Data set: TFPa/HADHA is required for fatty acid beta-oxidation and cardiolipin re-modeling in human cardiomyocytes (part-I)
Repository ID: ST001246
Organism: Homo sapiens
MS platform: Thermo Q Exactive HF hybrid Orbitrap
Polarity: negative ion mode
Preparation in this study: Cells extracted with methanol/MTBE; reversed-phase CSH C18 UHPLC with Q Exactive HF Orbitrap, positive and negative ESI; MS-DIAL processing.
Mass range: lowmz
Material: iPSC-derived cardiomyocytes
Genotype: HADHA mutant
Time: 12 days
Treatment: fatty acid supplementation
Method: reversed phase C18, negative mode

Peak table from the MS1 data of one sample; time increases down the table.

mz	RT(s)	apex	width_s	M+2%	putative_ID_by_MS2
833.5200	242	5.4e6	5	13	PI 34:2, C43H79O13P [M-H]-
883.5354	242	4.7e7	4	16
797.5350	242	5.5e6	5	17	PG 38:4, C44H79O10P [M-H]-
821.5351	242	5.1e6	3	16	PG 40:6, C46H79O10P [M-H]-
733.5512	244	1.8e6	4	11	C39H78N2O8P-
239.0594	244	2.9e6	3	-
808.5146	244	2.3e6	4	11	PS 38:5, C44H76NO10P [M-H]-
909.5513	244	1.7e6	8	14	PI 40:6, C49H83O13P [M-H]-
165.0399	244	1.5e6	3	6
758.4988	245	1.5e6	4	29	PS 34:2, C40H74NO10P [M-H]-
859.5355	245	9.7e6	3	15	PI 36:3, C45H81O13P [M-H]-
759.5669	249	4.2e6	3	11	C39H77N2O6P [M+CH3COO]-
409.3113	250	9.5e6	3	5
823.5511	250	5.9e6	3	14	PG 40:5, C46H81O10P [M-H]-
747.5194	250	5.2e6	3	11	PG 34:1, C40H77O10P [M-H]-
797.5351	250	3.6e6	3	15	PG 38:4, C44H79O10P [M-H]-
745.5040	250	2.3e6	3	-	PG 34:2, C40H75O10P [M-H]-
134.8935	250	1.4e6	4	-
515.3955	251	3.2e6	3	8
100.9323	251	2.5e6	9	-
886.5547	253	2.9e6	3	-
773.5350	254	3.3e7	4	13	PG 36:2, C42H79O10P [M-H]-
1179.7383	254	1.5e6	3	25
869.5564	255	1.6e6	3	13	C47H82O12P-
473.3848	256	1.6e6	3	6
812.5461	257	3.9e6	4	11	PC 34:4, C42H76NO8P [M+CH3COO]-
339.3268	257	2.0e6	3	-
762.5303	257	1.6e6	7	-
798.5313	257	1.2e6	4	-	PC 34:4, C42H76NO8P [M+HCOO]-
365.3424	259	5.6e6	3	4
859.5355	259	5.3e6	4	13	PI 36:3, C45H81O13P [M-H]-
809.5199	259	3.0e6	4	-	PI 32:0, C41H79O13P [M-H]-
799.5512	259	1.9e6	7	17	PG 38:3, C44H81O10P [M-H]-
810.5276	260	2.6e6	5	-
911.5669	261	5.6e6	3	17	PI 40:5, C49H85O13P [M-H]-
835.5354	262	3.1e7	3	13	PI 34:1, C43H81O13P [M-H]-
834.5305	262	6.4e6	3	-
491.3596	262	4.8e6	28	7
788.5460	262	3.6e6	3	-	PC 32:2, C40H76NO8P [M+CH3COO]-
463.3283	262	2.9e6	38	7
449.3125	262	2.3e6	33	-
838.5621	262	2.0e6	5	15
885.5509	266	1.5e8	4	15	PI 38:4, C47H83O13P [M-H]-
221.3876	266	1.6e6	4	-
721.5040	268	1.9e6	3	12	PG 32:0, C38H75O10P [M-H]-
911.5668	269	3.5e6	4	16	PI 40:5, C49H85O13P [M-H]-
864.5773	269	1.9e6	4	16
747.5194	270	3.1e7	3	12	PG 34:1, C40H77O10P [M-H]-
810.5303	270	1.9e7	3	13
861.5511	270	1.6e7	4	14	PI 36:2, C45H83O13P [M-H]-
491.3596	270	5.5e6	9	8
760.5144	270	4.6e6	10	-	PS 34:1, C40H76NO10P [M-H]-
814.5622	270	2.5e6	3	15	PC 34:3, C42H78NO8P [M+CH3COO]-
449.3125	270	1.9e6	9	7
825.5670	270	1.7e6	3	-	PG 40:4, C46H83O10P [M-H]-
836.5457	272	6.2e6	5	-	PS 40:5, C46H80NO10P [M-H]-
239.0594	272	2.5e6	3	-
313.0785	272	1.2e6	3	13
871.5720	273	1.2e6	5	-	C47H84O12P-
840.5771	274	2.9e6	3	15
826.5626	274	1.4e6	4	12
762.5093	275	1.5e6	6	-
786.5303	275	9.3e6	5	-	PS 36:2, C42H78NO10P [M-H]-
773.5348	276	1.0e7	4	-	PG 36:2, C42H79O10P [M-H]-
761.5825	278	5.3e7	4	12
747.5672	278	9.3e6	5	13
788.5446	278	2.5e6	6	12
687.5422	278	1.4e6	4	10
775.5503	279	9.5e6	4	13	PG 36:1, C42H81O10P [M-H]-
134.8935	282	1.7e6	2	-
358.1512	282	1.2e6	16	-
801.5669	282	7.7e6	3	13	PG 38:2, C44H83O10P [M-H]-
887.5666	284	5.7e7	4	17	PI 38:3, C47H85O13P [M-H]-
871.5716	284	1.4e7	3	17	C47H84O12P-
794.5353	284	1.0e7	3	17	C44H77NO9P-
770.5367	284	6.1e6	2	13	C42H78NO9P [M-H]-
659.5140	284	4.9e6	2	10
861.5506	284	3.1e6	3	-
812.5458	284	2.7e8	3	14
836.5455	284	9.9e7	3	17	PS 40:5, C46H80NO10P [M-H]-
786.5303	284	2.3e7	4	22	PS 36:2, C42H78NO10P [M-H]-
810.5304	284	2.2e7	4	-
764.5466	284	1.4e7	3	14	PC 30:0, C38H76NO8P [M+CH3COO]-
760.5145	284	1.3e7	4	-	PS 34:1, C40H76NO10P [M-H]-
885.5507	284	6.5e6	4	-
750.5311	284	6.1e6	3	16	PC 30:0, C38H76NO8P [M+HCOO]-
774.5313	284	5.9e6	3	-	PS 35:1, C41H78NO10P [M-H]-
744.5206	284	5.4e6	4	27	C40H76NO9P [M-H]-
897.5871	284	5.1e6	3	-
862.5579	284	2.8e6	4	-
203.1363	284	2.8e6	3	-
203.1425	284	1.5e6	3	-
203.3871	284	1.5e6	3	-
820.5490	284	1.4e6	3	-
821.5541	284	1.3e6	3	19
824.5448	284	1.2e6	4	-
913.5825	284	3.6e7	4	17	PI 40:4, C49H87O13P [M-H]-
720.4984	284	1.2e7	3	15	C41H72NO7P [M-H]-
377.2728	284	7.2e6	3	-
686.4772	284	6.1e6	3	14	PE 32:2, C37H70NO8P [M-H]-
834.5293	284	4.4e6	3	-
712.4933	284	3.9e6	3	12	PE 34:3, C39H72NO8P [M-H]-
787.5961	284	3.6e6	3	13
758.5365	284	2.0e6	2	-
101.5098	284	1.3e6	4	-
723.4993	284	1.3e6	3	-
331.2674	285	3.5e6	3	-
647.4666	285	2.4e6	3	-
367.2440	286	1.4e7	2	32
391.2886	286	1.3e7	4	2
158.9745	286	5.7e6	6	-
839.5602	286	5.4e6	4	-
746.5124	286	5.3e6	2	17
762.5081	286	4.9e6	4	-	PE 38:6, C43H74NO8P [M-H]-
738.5091	286	3.2e6	4	-
116.9273	286	2.4e6	4	-
325.1842	286	2.2e6	5	-
673.4821	286	1.9e6	2	16
826.5617	286	1.8e6	2	-
139.0059	286	1.7e6	6	-
311.1686	286	1.6e6	5	-
505.3753	286	1.0e7	9	11
100.9323	286	4.1e6	6	-
776.5463	286	4.0e6	4	13
394.2629	286	2.3e6	2	-
799.5507	286	2.1e6	2	-
491.3596	288	3.0e6	4	6
720.4984	290	4.5e6	3	11	PE O-36:6, C41H72NO7P [M-H]-
840.5764	291	4.9e7	4	14
826.5619	291	6.1e6	4	15
837.5503	291	3.2e6	3	-
763.5981	291	1.5e6	4	14	C41H84N2O8P-
746.5142	291	3.6e6	7	14
838.5613	292	4.2e7	6	-
790.5618	292	1.1e7	9	13
788.5237	292	1.7e6	4	-	PE 40:7, C45H76NO8P [M-H]-
866.5930	294	1.4e7	4	16	PC 38:5, C46H82NO8P [M+CH3COO]-
852.5771	294	2.3e6	4	18	PC 38:5, C46H82NO8P [M+HCOO]-
816.5773	295	4.2e7	4	14	PC 34:2, C42H80NO8P [M+CH3COO]-
863.5666	295	1.4e7	5	17	PI 36:1, C45H85O13P [M-H]-
802.5616	295	6.0e6	4	12
762.5303	295	3.6e6	4	-	PS 34:0, C40H78NO10P [M-H]-
594.5108	297	1.6e6	4	9
738.5093	298	1.2e7	4	-	PE 36:4, C41H74NO8P [M-H]-
367.3581	298	1.2e6	4	-
749.5347	299	5.6e7	4	12	PG 34:0, C40H79O10P [M-H]-
788.5459	299	5.2e7	8	14
842.5928	299	1.4e7	4	16
828.5773	300	2.6e6	4	16
313.0785	302	1.2e6	3	-
764.5246	302	3.9e7	3	13	PE 38:5, C43H76NO8P [M-H]-
775.5505	303	8.9e6	3	12	PG 36:1, C42H81O10P [M-H]-
746.5142	304	5.9e6	5	-
714.5089	304	3.9e6	5	-	PE 34:2, C39H74NO8P [M-H]-
824.5825	306	7.9e6	4	12
810.5669	306	1.5e6	4	-	C44H80NO7P [M+HCOO]-
814.5615	306	3.7e6	9	-	PS 38:2, C44H82NO10P [M-H]-
802.5625	306	1.4e6	4	-	PC 34:2, C42H80NO8P [M+HCOO]-
429.3738	307	2.8e6	4	5
445.3689	307	2.3e6	4	6
100.9323	307	2.1e6	4	-
899.6031	307	2.0e6	3	14	C49H88O12P-
134.8935	307	1.4e6	2	-
740.5249	308	1.2e7	4	11	PE 36:3, C41H76NO8P [M-H]-
772.5298	308	4.3e6	4	13	C45H76NO7P [M-H]-
158.9745	308	2.9e6	9	-
850.5980	308	2.9e6	4	-
868.6086	310	4.0e6	4	15	PC 38:4, C46H84NO8P [M+CH3COO]-
491.3596	310	3.3e6	7	8
826.5983	311	3.9e6	3	13	C46H85NO9P-
800.5825	311	1.9e6	3	-	C42H80NO7P [M+CH3COO]-
915.5978	315	4.9e6	4	17	PI 40:3, C49H89O13P [M-H]-
852.6132	315	2.5e6	4	12	C46H84NO7P [M+CH3COO]-
722.5138	315	2.1e8	4	12	C41H74NO7P [M-H]-
789.6136	315	1.2e7	4	13	C41H83N2O6P [M+CH3COO]-
772.5512	315	3.2e6	5	-
180.6283	315	2.2e6	4	-
775.5973	315	1.5e6	5	-	SM 36:1;O2, C41H83N2O6P [M+HCOO]-
180.6334	315	1.2e6	4	-
868.6082	316	5.8e6	4	17	PC 38:4, C46H84NO8P [M+CH3COO]-
842.5873	318	4.1e6	6	11
748.5293	319	1.5e8	5	13	C43H76NO7P [M-H]-
840.5767	319	2.0e7	5	-
187.1322	319	1.6e6	5	-
792.5771	320	4.4e7	4	13
473.3999	320	7.5e6	4	6	C31H53O3-
778.5615	320	6.2e6	4	14
698.5138	323	2.5e7	4	11	C39H74NO7P [M-H]-
774.5451	324	9.9e6	6	18	C45H78NO7P [M-H]-
377.2728	324	2.4e6	4	-
714.5091	324	1.5e6	3	10	PE 34:2, C39H74NO8P [M-H]-
818.5926	325	1.6e8	4	14
766.5401	325	6.1e7	3	12
790.5402	325	1.6e7	3	-	C45H78NO8P [M-H]-
740.5247	325	1.3e7	3	11	PE 36:3, C41H76NO8P [M-H]-
204.6480	325	1.7e6	4	-
724.5294	325	2.4e7	3	11	C41H76NO7P [M-H]-
804.5772	325	1.6e7	4	12
868.6084	327	1.1e7	4	16	PC 38:4, C46H84NO8P [M+CH3COO]-
736.5297	327	8.8e6	4	13	C42H76NO7P [M-H]-
